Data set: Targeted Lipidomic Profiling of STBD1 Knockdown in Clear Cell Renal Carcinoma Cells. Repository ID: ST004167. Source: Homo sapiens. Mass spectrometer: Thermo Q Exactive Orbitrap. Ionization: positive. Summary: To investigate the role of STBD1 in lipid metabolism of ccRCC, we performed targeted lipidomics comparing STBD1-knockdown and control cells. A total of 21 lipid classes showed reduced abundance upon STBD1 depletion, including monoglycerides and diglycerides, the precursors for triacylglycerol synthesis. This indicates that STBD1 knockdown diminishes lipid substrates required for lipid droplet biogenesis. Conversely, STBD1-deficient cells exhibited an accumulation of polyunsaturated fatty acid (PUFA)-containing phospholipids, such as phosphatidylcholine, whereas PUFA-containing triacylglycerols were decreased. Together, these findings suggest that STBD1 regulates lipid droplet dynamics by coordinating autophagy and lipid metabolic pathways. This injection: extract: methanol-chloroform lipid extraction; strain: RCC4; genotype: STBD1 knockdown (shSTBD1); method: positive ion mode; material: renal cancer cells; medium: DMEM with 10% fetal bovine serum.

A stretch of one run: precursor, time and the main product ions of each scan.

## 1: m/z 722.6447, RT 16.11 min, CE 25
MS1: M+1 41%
95.0861: 43
121.1013: 42
123.1173: 56
135.0809: 37
149.1321: 34
153.0910: 100
191.1072: 44
191.1795: 34
219.1390: 44
423.7947: 27
493.8252: 28

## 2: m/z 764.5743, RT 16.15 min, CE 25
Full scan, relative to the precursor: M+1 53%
97.4822: 4
102.1283: 100

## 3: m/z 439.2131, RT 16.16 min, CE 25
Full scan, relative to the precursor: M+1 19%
88.1127: 41
102.1282: 100
158.9202: 4
366.2945: 5

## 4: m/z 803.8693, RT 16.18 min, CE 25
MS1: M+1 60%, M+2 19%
282.2793: 28
522.5977: 22
803.8692: 100

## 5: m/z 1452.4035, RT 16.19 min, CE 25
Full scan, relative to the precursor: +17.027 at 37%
236.8731: 16
237.8223: 14
256.9585: 20
274.9685: 100
527.2713: 13
578.5233: 25
603.5297: 29
660.7537: 17
832.6276: 18

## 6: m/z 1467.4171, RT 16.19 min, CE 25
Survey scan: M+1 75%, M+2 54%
274.9686: 100
580.2737: 42
580.3967: 95
580.4796: 84
591.5334: 41
603.5359: 55
648.4135: 39
660.6820: 51

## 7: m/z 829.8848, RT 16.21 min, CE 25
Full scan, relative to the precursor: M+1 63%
308.2948: 27
522.5978: 21
829.8848: 100

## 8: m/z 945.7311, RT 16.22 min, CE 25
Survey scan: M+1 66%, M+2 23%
81.9015: 13
102.1283: 38
117.1018: 14
274.1154: 12
507.9445: 12
509.1613: 12
580.4874: 14
945.7289: 100

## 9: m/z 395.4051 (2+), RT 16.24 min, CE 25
97.4797: 11
97.4864: 5
230.0648: 4
337.8492: 6
338.3516: 4
358.3628: 3
360.3784: 3
386.8921: 100
387.3925: 25
395.4057: 94
522.5953: 3
732.7447: 4

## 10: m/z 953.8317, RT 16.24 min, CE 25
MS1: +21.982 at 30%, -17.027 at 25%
77.9182: 27
81.0708: 73
83.0863: 54
95.0862: 84
111.1171: 30
121.1017: 43
131.0862: 44
135.1173: 54
230.1643: 36
249.7755: 33
518.0048: 35
538.6705: 29
581.1532: 31
605.5410: 100
653.5413: 63
654.5435: 64

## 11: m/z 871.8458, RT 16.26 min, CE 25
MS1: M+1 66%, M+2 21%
81.0703: 33
94.1032: 30
94.1092: 32
97.0657: 28
97.1020: 31
313.2755: 40
466.0026: 43
466.4851: 100
485.8452: 36
551.5023: 57

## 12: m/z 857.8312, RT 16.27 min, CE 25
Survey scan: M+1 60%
101.0980: 90
603.5290: 89
675.0363: 100
